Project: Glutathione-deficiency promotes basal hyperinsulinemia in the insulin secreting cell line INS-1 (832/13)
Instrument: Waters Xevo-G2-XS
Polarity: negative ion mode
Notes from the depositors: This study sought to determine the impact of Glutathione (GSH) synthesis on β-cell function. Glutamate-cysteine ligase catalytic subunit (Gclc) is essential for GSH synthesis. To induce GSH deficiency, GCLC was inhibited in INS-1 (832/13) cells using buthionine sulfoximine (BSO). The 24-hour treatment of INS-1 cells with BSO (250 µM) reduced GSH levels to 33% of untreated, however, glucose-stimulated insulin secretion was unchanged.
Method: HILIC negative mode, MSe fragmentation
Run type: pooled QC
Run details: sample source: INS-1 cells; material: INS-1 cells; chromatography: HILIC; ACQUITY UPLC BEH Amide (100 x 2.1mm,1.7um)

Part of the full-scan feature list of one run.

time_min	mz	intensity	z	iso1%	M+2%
1.63	311.295	2.8e3	-	-	-
1.63	451.251	2.6e3	-	-	-
1.63	150.057	2.6e3	-	-	-
1.63	500.276	2.5e3	-	-	-
1.63	455.334	2.5e3	-	-	-
1.63	617.409	2.5e3	-	-	-
1.63	213.186	2.4e3	-	-	-
1.63	251.094	2.4e3	-	-	-
1.63	226.052	2.4e3	-	-	-
1.63	331.254	2.3e3	-	-	-
1.63	453.355	2.3e3	-	-	-
1.63	296.264	2.2e3	-	-	-
1.63	292.893	2.2e3	-	-	-
1.65	236.120	7.2e3	-	-	-
1.65	241.216	6.1e3	-	-	-
1.65	469.354	5.0e3	-	-	-
1.65	256.962	4.6e3	-	-	-
1.65	190.087	3.2e3	-	-	-
1.65	1042.833	3.2e3	-	-	-
1.65	467.375	2.8e3	-	-	-
1.65	497.170	2.6e3	-	-	-
1.65	229.107	2.6e3	-	-	-
1.65	197.094	2.3e3	-	-	-
1.67	167.106	1.9e4	-	-	-
1.67	872.620	9.9e3	-	-	-
1.67	427.302	4.2e3	-	-	-
1.67	860.591	3.4e3	-	-	-
1.67	281.096	2.3e3	-	-	-
1.67	463.299	2.2e3	-	-	-
1.68	292.060	1.2e4	1	20	-
1.68	217.106	7.5e3	-	-	-
1.68	497.162	2.8e3	-	-	-
1.68	452.273	2.5e3	-	-	-
1.70	742.815	2.5e4	-	-	-
1.70	341.269	2.0e4	1	25	-
1.70	268.192	1.3e4	-	-	-
1.70	808.574	8.4e3	-	-	-
1.70	215.080	3.5e3	-	-	-
1.70	942.642	3.4e3	-	-	-
1.70	351.250	2.6e3	-	-	-
